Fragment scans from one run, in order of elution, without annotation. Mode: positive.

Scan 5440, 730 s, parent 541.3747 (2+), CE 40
89.0594 = 999; 92.0762 = 191; 101.0598 = 117; 112.1827 = 99; 133.0862 = 204; 235.7340 = 104; 286.6688 = 97; 338.9158 = 90; 424.5451 = 102; 712.0565 = 115; 740.5319 = 107; 964.2122 = 105

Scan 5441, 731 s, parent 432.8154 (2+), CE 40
61.7210 = 90; 89.0595 = 999; 97.5322 = 85; 98.1520 = 89; 101.0595 = 97; 101.0966 = 120; 103.0755 = 367; 151.8675 = 80; 160.4055 = 97; 203.1664 = 106; 216.1400 = 97; 286.1312 = 102; 337.3861 = 93

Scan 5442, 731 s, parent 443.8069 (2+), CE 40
63.6064 = 260; 89.0596 = 999; 101.0957 = 349; 107.4115 = 304; 115.7845 = 266; 242.1836 = 268; 314.9441 = 263; 317.1215 = 318; 600.1453 = 305; 609.3783 = 540; 711.4459 = 408; 755.4619 = 484; 809.6239 = 322; 834.8328 = 437

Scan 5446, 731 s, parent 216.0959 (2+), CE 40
55.9365 = 81; 57.0702 = 200; 60.3289 = 75; 65.1046 = 83; 76.0219 = 75; 92.0821 = 164; 92.9038 = 189; 110.8779 = 79; 133.9296 = 170; 143.5254 = 98; 151.9401 = 999; 169.9510 = 136; 192.9561 = 85; 200.3574 = 97

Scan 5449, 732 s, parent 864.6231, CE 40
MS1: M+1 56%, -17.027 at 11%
89.0596 = 999; 138.8400 = 277; 159.1373 = 390; 203.1641 = 268; 275.2500 = 236; 362.4201 = 289

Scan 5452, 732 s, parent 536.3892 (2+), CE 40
87.0440 = 138; 87.0803 = 80; 89.0596 = 999; 101.0962 = 235; 103.0753 = 152; 131.1068 = 68; 133.0855 = 230; 145.1219 = 177; 147.1018 = 95; 159.1382 = 111; 177.1120 = 70; 191.1275 = 75; 203.1640 = 94

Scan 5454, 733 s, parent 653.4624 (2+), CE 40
92.0761 = 244; 101.0596 = 228; 101.0961 = 500; 103.0756 = 191; 117.0913 = 154; 129.0954 = 120; 133.0857 = 999; 145.1221 = 631; 147.1018 = 164; 148.0269 = 133; 159.1378 = 396; 177.1127 = 228; 191.1266 = 190; 203.1652 = 156

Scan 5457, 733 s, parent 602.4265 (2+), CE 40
87.0440 = 196; 89.0596 = 999; 103.0752 = 177; 115.1121 = 121; 126.7171 = 91; 133.0856 = 457; 189.1234 = 102; 253.6333 = 108; 1099.9172 = 138; 1150.1765 = 128

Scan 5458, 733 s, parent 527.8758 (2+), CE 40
87.0806 = 74; 88.2453 = 45; 89.0595 = 999; 101.0595 = 61; 101.0961 = 210; 103.0756 = 76; 133.0861 = 225; 145.1225 = 102; 159.1384 = 82; 173.1531 = 48; 177.1126 = 51; 238.5606 = 52; 585.1077 = 46; 794.8934 = 56

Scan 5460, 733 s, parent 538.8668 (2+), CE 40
89.0595 = 999; 103.0747 = 154; 159.1382 = 163; 197.0130 = 148; 437.3652 = 145; 653.4117 = 191; 697.4373 = 196; 710.8084 = 163; 755.4804 = 232; 799.4940 = 183; 800.4974 = 207; 857.5325 = 187; 901.5649 = 652; 952.8974 = 190

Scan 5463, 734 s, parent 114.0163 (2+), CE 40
59.5213 = 124; 62.0240 = 47; 68.5265 = 72; 71.0291 = 999; 71.5295 = 66; 74.0599 = 45; 80.0343 = 531; 82.5371 = 197; 91.0007 = 80; 91.5425 = 50; 99.0061 = 48; 100.0062 = 48; 100.0244 = 41

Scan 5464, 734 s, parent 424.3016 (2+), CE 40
59.0495 = 999; 60.1588 = 120; 66.5577 = 117; 89.0598 = 270; 103.0747 = 132; 103.8983 = 117; 210.1608 = 117; 211.8239 = 110; 229.3758 = 140; 343.1904 = 148; 506.3559 = 135; 577.2140 = 135

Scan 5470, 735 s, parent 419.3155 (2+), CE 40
59.0494 = 999; 86.0964 = 97; 87.0440 = 97; 87.0804 = 69; 89.0596 = 891; 101.0960 = 221; 103.0752 = 224; 104.4009 = 58; 133.0855 = 68; 145.1219 = 81; 159.1377 = 123; 203.1624 = 66; 353.7039 = 61; 638.5112 = 58

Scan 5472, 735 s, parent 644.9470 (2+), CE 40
89.0594 = 999; 93.9752 = 116; 103.0755 = 166; 131.1068 = 139; 133.0860 = 270; 145.1221 = 121; 263.1871 = 112; 302.6264 = 107; 324.0699 = 116; 747.4981 = 130

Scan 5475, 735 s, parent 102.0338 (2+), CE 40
56.9651 = 428; 59.0606 = 184; 60.0447 = 999; 61.0398 = 125; 61.0480 = 51; 67.5101 = 183; 76.5151 = 265; 79.0178 = 116; 88.0231 = 189

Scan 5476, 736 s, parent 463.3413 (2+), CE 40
87.0441 = 140; 89.0596 = 999; 95.9610 = 142; 103.0752 = 229; 109.3505 = 119; 133.0860 = 129; 138.6655 = 117; 159.1385 = 132; 172.4873 = 121; 174.3088 = 115; 241.8902 = 115; 361.9008 = 120; 412.0990 = 129; 877.8506 = 125

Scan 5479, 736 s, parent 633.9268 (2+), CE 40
89.0596 = 999; 103.0755 = 148; 107.5661 = 138; 111.4660 = 119; 125.8579 = 137; 128.9748 = 146; 133.0862 = 152; 162.4617 = 128; 213.1099 = 150; 263.1743 = 144; 309.0336 = 156

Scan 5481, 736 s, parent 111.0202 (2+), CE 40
85.5207 = 57; 87.0040 = 663; 88.0041 = 711; 88.5029 = 69; 89.0019 = 128; 96.0096 = 136; 97.0095 = 999; 98.0068 = 268; 99.5122 = 73; 113.9634 = 242; 115.9639 = 400; 116.9722 = 60; 131.9741 = 76; 133.9747 = 57

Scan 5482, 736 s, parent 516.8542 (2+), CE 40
87.0437 = 174; 89.0598 = 999; 101.0958 = 215; 111.8248 = 138; 133.0862 = 144; 156.7784 = 154; 177.8628 = 148; 453.2379 = 148; 653.4023 = 190; 711.4470 = 347; 755.4640 = 175; 813.5157 = 227; 857.5466 = 438; 901.5654 = 201

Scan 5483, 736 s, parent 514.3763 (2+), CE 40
73.0286 = 88; 87.0439 = 143; 87.0807 = 83; 89.0597 = 999; 101.0600 = 94; 101.0963 = 277; 103.0755 = 173; 133.0860 = 203; 145.1222 = 173; 147.1014 = 161; 159.1384 = 113; 177.1119 = 76; 191.1276 = 100; 203.1650 = 101

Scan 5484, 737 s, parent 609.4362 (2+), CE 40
87.0441 = 170; 89.0595 = 999; 92.0835 = 45; 101.0598 = 45; 101.0965 = 176; 103.0756 = 153; 131.1069 = 55; 133.0857 = 257; 145.1219 = 278; 147.1017 = 109; 189.1481 = 114; 191.1285 = 60; 203.1638 = 65

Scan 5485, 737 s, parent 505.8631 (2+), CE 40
87.0440 = 140; 87.0805 = 58; 89.0596 = 999; 101.0595 = 62; 101.0961 = 185; 103.0756 = 127; 133.0854 = 272; 145.1222 = 65; 147.1018 = 150; 159.1376 = 69; 177.1125 = 42; 191.1286 = 44; 203.1651 = 42

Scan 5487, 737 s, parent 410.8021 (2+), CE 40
59.0494 = 999; 86.0967 = 133; 89.0599 = 410; 92.0756 = 159; 99.6581 = 79; 103.0755 = 82; 110.6905 = 75; 193.1036 = 82; 195.7993 = 78; 343.1958 = 107; 401.1738 = 86

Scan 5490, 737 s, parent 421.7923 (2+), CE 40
59.0494 = 999; 127.8212 = 140; 331.6626 = 127; 356.2276 = 122; 498.9769 = 148; 565.3521 = 190; 609.3731 = 259; 711.4446 = 554; 819.6597 = 134

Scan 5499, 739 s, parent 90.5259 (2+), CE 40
55.4553 = 857; 56.2155 = 882; 59.2290 = 783; 68.7239 = 870; 70.5593 = 792; 123.2323 = 914; 152.2565 = 859; 154.4302 = 893; 164.3560 = 893; 173.6578 = 999; 174.6702 = 986

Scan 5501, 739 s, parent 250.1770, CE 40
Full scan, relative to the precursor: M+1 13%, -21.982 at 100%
54.8125 = 211; 66.4471 = 187; 83.3398 = 222; 87.1910 = 220; 197.8709 = 222; 250.1782 = 999

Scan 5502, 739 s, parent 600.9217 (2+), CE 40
87.0441 = 196; 89.0596 = 999; 101.0596 = 94; 101.0961 = 114; 103.0756 = 228; 128.2519 = 53; 133.0855 = 244; 147.1020 = 73; 159.1385 = 63; 177.1118 = 73; 191.1284 = 79; 255.2179 = 54; 757.0875 = 59; 766.1574 = 56

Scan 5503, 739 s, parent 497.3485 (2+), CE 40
89.0597 = 999; 100.2221 = 125; 101.0595 = 179; 103.0748 = 194; 104.3690 = 154; 133.0859 = 252; 151.5859 = 128; 169.2708 = 125; 184.0733 = 199; 218.5918 = 132; 245.5015 = 147; 251.0239 = 132; 253.0304 = 126; 398.6926 = 145

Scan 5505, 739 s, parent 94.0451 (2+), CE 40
59.5213 = 158; 62.0240 = 43; 68.5265 = 164; 71.0291 = 999; 71.5298 = 155; 72.0282 = 75; 80.0344 = 564; 80.5348 = 71; 81.0331 = 47; 82.5371 = 147; 100.0243 = 51

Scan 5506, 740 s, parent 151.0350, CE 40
68.9522 = 50; 78.9990 = 44; 87.0040 = 46; 88.0042 = 694; 97.0095 = 999; 106.0145 = 114; 111.0202 = 100; 115.9637 = 198; 116.9722 = 76; 133.9745 = 142; 138.9799 = 58

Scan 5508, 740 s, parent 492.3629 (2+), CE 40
73.0283 = 89; 87.0440 = 180; 89.0596 = 999; 101.0598 = 104; 101.0962 = 252; 103.0757 = 244; 104.1068 = 99; 133.0854 = 182; 145.1222 = 186; 147.1017 = 90; 159.1376 = 108; 184.0733 = 121; 191.1275 = 86; 203.1640 = 150

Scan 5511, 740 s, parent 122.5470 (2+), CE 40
56.9650 = 746; 58.5048 = 89; 67.5099 = 349; 70.0125 = 73; 76.5150 = 349; 79.0179 = 729; 85.5205 = 49; 88.0231 = 999; 88.5248 = 50; 90.5258 = 70; 97.0285 = 82; 99.5309 = 83

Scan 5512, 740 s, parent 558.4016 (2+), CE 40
87.0441 = 100; 89.0596 = 999; 103.0751 = 131; 126.9393 = 84; 130.1259 = 82; 133.0860 = 371; 139.0879 = 77; 147.1019 = 114; 159.1376 = 93; 160.5482 = 87; 165.6405 = 94; 177.1119 = 112

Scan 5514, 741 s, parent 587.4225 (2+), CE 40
83.0856 = 41; 87.0441 = 138; 87.0806 = 57; 89.0596 = 999; 101.0596 = 49; 101.0963 = 182; 103.0756 = 160; 133.0854 = 221; 145.1220 = 210; 147.1011 = 81; 159.1382 = 91; 191.1277 = 88; 203.1639 = 102

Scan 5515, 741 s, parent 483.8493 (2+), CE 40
83.0854 = 119; 87.0441 = 113; 87.0804 = 80; 89.0596 = 999; 101.0961 = 151; 103.0753 = 105; 133.0855 = 230; 145.1226 = 97; 147.0901 = 72; 147.1013 = 149; 159.1378 = 93; 261.3022 = 73; 414.2345 = 74; 672.2487 = 66

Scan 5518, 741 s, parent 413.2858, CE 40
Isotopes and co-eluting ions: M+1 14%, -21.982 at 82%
59.0494 = 333; 86.0967 = 305; 242.8998 = 222; 245.9629 = 210; 413.2873 = 999

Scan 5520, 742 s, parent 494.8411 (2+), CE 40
75.9836 = 219; 89.0595 = 999; 90.1119 = 250; 92.0757 = 554; 103.0752 = 292; 159.1378 = 256; 609.3776 = 426; 653.4119 = 304; 711.4454 = 534; 755.4701 = 400; 813.5108 = 321; 814.5146 = 295; 857.5446 = 355; 880.0960 = 301

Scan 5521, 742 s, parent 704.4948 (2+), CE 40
98.9841 = 94; 124.9997 = 271; 133.0856 = 89; 184.0732 = 999; 185.0782 = 75

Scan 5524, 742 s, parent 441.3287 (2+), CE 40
89.0597 = 999; 115.1121 = 245; 130.1459 = 210; 135.6659 = 253; 136.3607 = 212; 186.1674 = 240; 231.6816 = 238; 233.2939 = 220; 495.5405 = 226; 536.5566 = 270; 562.1411 = 287; 575.0906 = 266; 803.0283 = 267; 866.7607 = 264

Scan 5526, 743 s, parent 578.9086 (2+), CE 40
83.0853 = 67; 87.0438 = 114; 89.0596 = 999; 101.0600 = 68; 101.0957 = 95; 103.0755 = 96; 120.7086 = 57; 133.0860 = 237; 143.8634 = 80; 145.1234 = 59; 159.1374 = 85; 302.3189 = 62; 748.9740 = 61; 1098.7797 = 63

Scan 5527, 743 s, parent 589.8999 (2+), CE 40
89.0593 = 999; 101.0961 = 212; 103.0753 = 203; 587.2534 = 147; 717.4950 = 127; 750.7261 = 137; 799.5015 = 207; 813.5035 = 135; 857.5438 = 167; 874.0474 = 154; 901.5663 = 540; 1003.6358 = 164; 1009.9071 = 141; 1047.6538 = 161

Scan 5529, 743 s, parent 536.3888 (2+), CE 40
87.0440 = 131; 89.0596 = 999; 101.0596 = 130; 101.0957 = 95; 103.0752 = 198; 105.5056 = 97; 131.3693 = 99; 133.0861 = 219; 220.2904 = 100; 449.2728 = 96; 483.9663 = 99; 514.6719 = 107; 733.3187 = 103; 1019.8502 = 113

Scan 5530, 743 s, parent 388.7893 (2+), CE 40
56.0299 = 237; 56.2682 = 208; 59.0494 = 999; 69.7362 = 220; 73.2662 = 215; 73.3343 = 215; 74.2546 = 203; 156.0778 = 261; 187.1125 = 241; 369.3600 = 250; 546.5668 = 298

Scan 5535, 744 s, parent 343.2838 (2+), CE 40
57.0704 = 186; 62.4225 = 168; 79.0223 = 174; 82.0648 = 222; 85.0285 = 396; 86.0966 = 290; 106.8262 = 195; 124.9998 = 278; 176.0635 = 192; 184.0734 = 999; 230.9767 = 177; 236.3546 = 225; 264.2696 = 780; 280.9060 = 171

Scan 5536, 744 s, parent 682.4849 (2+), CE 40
101.0957 = 402; 103.0752 = 443; 133.0857 = 999; 145.1228 = 204; 147.1011 = 392; 159.1378 = 193; 177.1127 = 191; 191.1273 = 124; 203.1639 = 389; 235.1516 = 127; 413.2730 = 143; 731.1389 = 123; 747.4491 = 125; 905.1590 = 126

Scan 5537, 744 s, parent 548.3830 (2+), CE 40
79.7013 = 70; 89.0595 = 999; 96.0993 = 73; 103.0752 = 99; 103.4297 = 71; 116.6222 = 69; 132.1504 = 70; 133.0861 = 325; 210.5957 = 78; 243.4537 = 72; 288.1659 = 78; 296.5529 = 80; 364.1650 = 83; 1010.3503 = 91

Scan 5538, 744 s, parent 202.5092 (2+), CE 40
53.8003 = 499; 65.4711 = 590; 72.9910 = 610; 110.0628 = 475; 149.0228 = 999; 259.7657 = 582

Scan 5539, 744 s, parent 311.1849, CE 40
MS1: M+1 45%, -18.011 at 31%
58.5726 = 702; 70.5910 = 838; 73.3660 = 829; 152.8217 = 821; 304.6515 = 999

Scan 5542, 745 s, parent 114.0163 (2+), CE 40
59.5214 = 132; 62.0239 = 47; 68.5267 = 64; 71.0291 = 999; 71.5296 = 93; 74.0602 = 59; 80.0344 = 517; 80.5352 = 47; 82.5371 = 192; 90.0006 = 83; 91.0008 = 61; 91.5425 = 42; 99.0060 = 59; 100.0059 = 45

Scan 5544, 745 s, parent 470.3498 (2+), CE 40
73.0284 = 81; 87.0440 = 135; 87.0803 = 48; 89.0595 = 999; 101.0598 = 154; 101.0956 = 246; 103.0755 = 314; 133.0860 = 149; 145.1219 = 222; 147.1017 = 152; 159.1376 = 180; 203.1638 = 59

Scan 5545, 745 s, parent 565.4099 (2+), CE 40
87.0441 = 144; 87.0804 = 44; 89.0596 = 999; 101.0595 = 146; 101.0960 = 206; 103.0753 = 242; 131.1075 = 48; 133.0855 = 176; 145.1226 = 221; 147.1012 = 63; 159.1376 = 110; 191.1273 = 64; 203.1639 = 44; 205.1437 = 55

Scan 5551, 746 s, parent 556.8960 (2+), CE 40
87.0440 = 98; 87.1073 = 56; 89.0596 = 999; 101.0962 = 130; 103.0752 = 128; 133.0854 = 112; 145.1235 = 69; 147.1017 = 70; 159.1384 = 92; 191.1272 = 70; 197.9856 = 58; 385.6912 = 68; 826.1369 = 64; 950.5196 = 59

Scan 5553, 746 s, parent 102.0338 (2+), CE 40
56.9652 = 428; 59.0606 = 228; 60.0447 = 999; 61.0398 = 139; 61.0480 = 41; 67.5100 = 183; 76.5152 = 179; 79.0177 = 138; 85.5204 = 65; 88.0229 = 149

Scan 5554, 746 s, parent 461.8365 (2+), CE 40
89.0595 = 999; 91.7060 = 109; 101.0958 = 129; 103.0755 = 148; 189.5892 = 108; 212.2628 = 104; 223.1827 = 113; 237.7518 = 108; 246.7587 = 109; 466.5846 = 115; 485.0191 = 143; 495.2726 = 119; 544.8278 = 107; 584.1971 = 124

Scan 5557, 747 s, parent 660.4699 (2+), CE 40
101.0598 = 669; 101.0961 = 616; 103.0752 = 980; 117.0907 = 230; 129.0914 = 208; 133.0856 = 999; 145.1227 = 663; 147.1013 = 251; 159.1382 = 670; 161.1171 = 212; 177.1115 = 231; 189.1483 = 217; 191.1275 = 616; 203.1649 = 241

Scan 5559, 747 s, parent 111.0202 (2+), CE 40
87.0039 = 571; 87.5058 = 53; 88.0043 = 515; 89.0018 = 52; 96.0091 = 225; 97.0095 = 999; 98.0074 = 114; 99.5121 = 51; 106.0146 = 69; 113.9635 = 193; 115.9636 = 216; 116.9723 = 50; 131.9741 = 61; 133.9750 = 129

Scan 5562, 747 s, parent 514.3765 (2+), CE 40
87.0440 = 147; 89.0594 = 999; 101.0596 = 186; 103.0751 = 339; 133.0856 = 178; 148.4428 = 139; 159.1383 = 171; 170.2961 = 135; 182.5260 = 137; 201.0099 = 134; 265.7710 = 142; 326.3395 = 137; 462.9073 = 155; 614.0609 = 156

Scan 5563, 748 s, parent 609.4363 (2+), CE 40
87.0440 = 360; 89.0597 = 999; 101.0603 = 103; 103.0757 = 170; 115.1121 = 123; 133.0854 = 200; 159.1385 = 158; 177.1117 = 112; 475.9560 = 103; 533.2242 = 103; 818.1133 = 107; 881.1238 = 115; 1087.6718 = 105; 1141.3292 = 113

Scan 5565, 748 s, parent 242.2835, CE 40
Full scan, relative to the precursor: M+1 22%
57.0702 = 370; 60.2834 = 285; 63.4298 = 218; 71.8266 = 227; 90.4631 = 217; 90.5697 = 247; 99.4710 = 195; 142.7518 = 213; 146.1910 = 214; 154.3908 = 197; 242.2823 = 999

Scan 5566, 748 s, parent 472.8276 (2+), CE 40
89.0598 = 247; 101.0962 = 290; 180.8864 = 196; 181.4056 = 182; 219.0381 = 197; 249.7675 = 171; 298.6319 = 182; 300.8656 = 192; 393.2192 = 224; 609.3710 = 247; 711.4451 = 999; 769.4802 = 240; 813.5040 = 293

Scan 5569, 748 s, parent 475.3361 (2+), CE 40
72.3173 = 217; 89.0597 = 999; 91.5645 = 209; 108.3329 = 236; 133.0855 = 281; 181.3083 = 218; 197.9774 = 240; 219.6997 = 239; 238.0928 = 228; 309.7601 = 251; 496.0175 = 257; 874.0485 = 283

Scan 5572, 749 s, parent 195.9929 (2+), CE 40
51.9403 = 475; 67.9350 = 224; 68.9429 = 547; 72.9372 = 728; 85.9458 = 228; 103.9561 = 260; 113.9635 = 411; 125.9643 = 271; 131.9741 = 239; 143.9742 = 271; 149.9614 = 422; 155.9741 = 999; 172.9773 = 232; 178.9910 = 231

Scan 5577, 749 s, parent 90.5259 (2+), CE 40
50.3564 = 875; 54.8049 = 930; 54.9299 = 935; 60.3288 = 930; 62.9087 = 990; 67.5861 = 868; 80.8425 = 926; 94.4145 = 999; 100.8737 = 953; 117.0160 = 895; 118.2224 = 893; 160.5600 = 917

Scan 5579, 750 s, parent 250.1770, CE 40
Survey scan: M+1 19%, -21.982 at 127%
54.9853 = 169; 64.0943 = 170; 92.0761 = 586; 97.0725 = 160; 224.9884 = 175; 250.1779 = 999

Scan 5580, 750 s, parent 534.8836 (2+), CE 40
83.0856 = 68; 87.0437 = 99; 87.0801 = 64; 89.0596 = 999; 101.0958 = 272; 103.0756 = 249; 131.1061 = 66; 133.0862 = 93; 145.1221 = 102; 147.1011 = 77; 159.1376 = 270; 203.1644 = 60; 224.6268 = 65; 537.3762 = 73

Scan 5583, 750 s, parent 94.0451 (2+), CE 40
59.5213 = 154; 62.0240 = 44; 68.5265 = 137; 71.0291 = 999; 71.5298 = 109; 72.0280 = 96; 80.0344 = 493; 80.5351 = 79; 81.0331 = 58; 82.5371 = 150; 91.5424 = 52; 100.0244 = 47

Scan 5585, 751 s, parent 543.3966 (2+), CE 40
86.0965 = 338; 87.0441 = 119; 87.0806 = 88; 89.0595 = 962; 101.0599 = 124; 101.0963 = 192; 103.0754 = 258; 124.9997 = 252; 133.0859 = 233; 145.1220 = 104; 147.1018 = 102; 159.1377 = 176; 184.0732 = 999; 191.1276 = 119

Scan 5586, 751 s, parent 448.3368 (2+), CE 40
73.0647 = 59; 87.0803 = 68; 89.0595 = 999; 90.0633 = 59; 101.0596 = 92; 101.0958 = 289; 103.0755 = 365; 133.0855 = 98; 145.1221 = 76; 147.1018 = 192; 159.1383 = 262; 191.1284 = 92; 394.5046 = 59; 575.2990 = 65

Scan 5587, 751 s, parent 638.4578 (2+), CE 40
89.0596 = 999; 101.0599 = 74; 101.0961 = 214; 103.0757 = 284; 131.1063 = 46; 133.0853 = 290; 145.1221 = 186; 147.1018 = 125; 159.1376 = 78; 191.1283 = 55; 203.1637 = 57; 468.3494 = 46; 1037.0117 = 54

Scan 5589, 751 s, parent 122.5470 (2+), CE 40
56.9651 = 801; 58.5048 = 86; 67.5100 = 390; 70.0126 = 82; 76.5151 = 361; 79.0179 = 873; 85.5206 = 46; 88.0231 = 999; 90.5259 = 85; 97.0286 = 90; 99.5309 = 84

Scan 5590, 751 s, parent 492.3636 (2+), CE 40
89.0596 = 999; 101.0594 = 143; 102.1468 = 145; 103.0756 = 186; 104.1071 = 215; 117.3838 = 153; 133.0853 = 157; 147.1010 = 201; 153.0890 = 139; 191.8867 = 140; 246.4870 = 148; 371.3134 = 153; 473.8704 = 144; 520.8163 = 150

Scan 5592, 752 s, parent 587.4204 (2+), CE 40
87.0440 = 122; 89.0596 = 999; 92.0819 = 79; 101.0962 = 87; 103.0752 = 283; 115.1116 = 144; 133.0866 = 325; 147.1017 = 89; 159.1385 = 96; 173.1539 = 323; 205.1444 = 87; 215.9088 = 68; 226.8354 = 74; 290.8613 = 71

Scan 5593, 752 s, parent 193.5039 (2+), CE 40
57.2865 = 126; 74.1327 = 130; 84.9378 = 225; 97.0676 = 133; 102.9479 = 585; 120.9586 = 158; 125.9638 = 506; 127.8970 = 157; 135.0442 = 291; 143.9747 = 257; 155.9740 = 999; 178.9900 = 239; 275.6011 = 123; 296.0252 = 120

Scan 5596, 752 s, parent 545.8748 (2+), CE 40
86.0966 = 387; 89.0596 = 315; 101.0961 = 88; 103.0756 = 109; 124.9998 = 304; 184.0730 = 999; 185.0771 = 141; 551.2758 = 88; 755.4700 = 121; 813.5125 = 287; 857.5363 = 125; 901.5787 = 112; 959.6126 = 197; 960.6112 = 102

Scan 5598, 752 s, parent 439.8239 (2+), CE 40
83.0857 = 239; 89.0596 = 999; 92.0826 = 448; 101.0962 = 286; 103.0752 = 430; 127.9847 = 253; 147.1012 = 231; 232.4371 = 241; 264.9824 = 243; 500.1551 = 224; 530.8918 = 224; 572.5652 = 252; 646.4515 = 236

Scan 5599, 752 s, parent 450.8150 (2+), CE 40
81.7228 = 675; 88.3134 = 628; 89.0596 = 769; 95.4936 = 600; 121.1229 = 557; 163.8457 = 565; 302.5612 = 638; 641.7075 = 678; 667.4216 = 999; 696.1807 = 718; 725.4617 = 849

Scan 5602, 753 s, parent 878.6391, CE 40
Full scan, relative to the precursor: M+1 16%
65.9530 = 687; 67.9438 = 645; 89.0596 = 806; 159.1376 = 999

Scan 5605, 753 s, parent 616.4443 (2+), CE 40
87.0440 = 166; 89.0597 = 999; 101.0595 = 52; 101.0961 = 176; 103.0752 = 177; 133.0860 = 208; 145.1220 = 124; 147.1012 = 120; 159.1382 = 139; 177.1126 = 45; 203.1637 = 115

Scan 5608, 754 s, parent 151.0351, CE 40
78.9989 = 44; 87.0041 = 51; 88.0043 = 799; 97.0095 = 999; 106.0146 = 135; 111.0201 = 125; 115.9641 = 217; 116.9720 = 81; 133.9751 = 122; 138.9800 = 54

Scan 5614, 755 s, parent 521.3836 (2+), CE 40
86.0967 = 362; 87.0440 = 145; 87.0805 = 77; 89.0596 = 953; 101.0598 = 119; 101.0963 = 258; 103.0754 = 292; 124.9997 = 266; 133.0854 = 218; 145.1221 = 134; 147.1018 = 186; 159.1386 = 263; 184.0732 = 999; 203.1639 = 148

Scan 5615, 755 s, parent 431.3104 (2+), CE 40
70.3452 = 392; 89.0596 = 798; 90.0373 = 416; 92.0762 = 999; 122.5065 = 424; 165.0901 = 513; 240.8019 = 435; 619.8010 = 453; 636.4734 = 482

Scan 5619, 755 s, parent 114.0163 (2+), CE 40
59.5213 = 90; 68.5265 = 46; 71.0291 = 999; 71.5297 = 63; 74.0599 = 43; 80.0344 = 557; 82.5371 = 173; 90.0006 = 88; 91.0008 = 122; 91.5424 = 54; 99.0059 = 118; 100.0060 = 68; 121.9661 = 44

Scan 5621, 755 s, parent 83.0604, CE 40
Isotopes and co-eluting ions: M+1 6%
50.8595 = 74; 55.6515 = 85; 56.0498 = 173; 57.2601 = 84; 79.4596 = 80; 83.0604 = 999

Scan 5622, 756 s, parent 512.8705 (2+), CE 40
86.0963 = 181; 87.0441 = 116; 89.0595 = 999; 92.0835 = 193; 101.0598 = 113; 101.0958 = 326; 103.0755 = 320; 118.2553 = 87; 133.0855 = 110; 159.1376 = 327; 184.0735 = 506; 191.1267 = 87; 419.8724 = 88; 622.6517 = 89

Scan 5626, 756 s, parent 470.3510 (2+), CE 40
74.9929 = 261; 89.0597 = 999; 92.0833 = 248; 103.0753 = 340; 110.0037 = 215; 133.0860 = 345; 184.0734 = 388; 190.9582 = 225; 206.3723 = 231; 227.5392 = 244; 339.3657 = 215; 760.8156 = 234; 903.2521 = 244; 930.5556 = 266

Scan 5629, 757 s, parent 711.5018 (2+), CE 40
101.0594 = 251; 103.0752 = 429; 133.0856 = 999; 147.1017 = 278; 159.1375 = 381; 177.1120 = 273; 280.7471 = 232

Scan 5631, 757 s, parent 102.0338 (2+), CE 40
56.9651 = 270; 59.0606 = 184; 60.0447 = 999; 61.0398 = 88; 67.5100 = 107; 76.5151 = 100; 79.0178 = 79; 88.0231 = 96

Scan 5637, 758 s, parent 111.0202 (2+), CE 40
87.0040 = 493; 88.0041 = 598; 89.0020 = 126; 92.0762 = 73; 96.0094 = 209; 97.0096 = 999; 98.0072 = 205; 98.5118 = 63; 106.0146 = 142; 113.9635 = 142; 115.9637 = 247; 116.9716 = 55; 131.9740 = 114; 133.9744 = 164

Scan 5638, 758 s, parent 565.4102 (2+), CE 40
87.0441 = 258; 89.0597 = 999; 103.0757 = 201; 103.7203 = 202; 133.0854 = 385; 139.3942 = 205; 139.9098 = 175; 221.1005 = 200; 252.5346 = 229; 481.7381 = 217; 507.4488 = 207; 543.6301 = 214

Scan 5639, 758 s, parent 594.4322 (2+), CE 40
83.0857 = 60; 87.0440 = 168; 87.0803 = 46; 89.0596 = 999; 101.0599 = 120; 101.0963 = 251; 103.0756 = 223; 133.0861 = 232; 145.1221 = 180; 147.1013 = 63; 159.1382 = 199; 191.1272 = 117; 203.1640 = 138; 467.3044 = 48

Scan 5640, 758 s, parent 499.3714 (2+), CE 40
73.0285 = 78; 87.0438 = 65; 87.0803 = 57; 89.0596 = 999; 101.0595 = 65; 101.0961 = 263; 103.0755 = 201; 133.0856 = 189; 145.1220 = 151; 147.1013 = 92; 159.1384 = 95; 191.1274 = 54; 203.1637 = 130; 205.1434 = 76

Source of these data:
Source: Canis lupus familiaris
Instrument: Thermo Q Exactive Orbitrap
Material: serum
Sample: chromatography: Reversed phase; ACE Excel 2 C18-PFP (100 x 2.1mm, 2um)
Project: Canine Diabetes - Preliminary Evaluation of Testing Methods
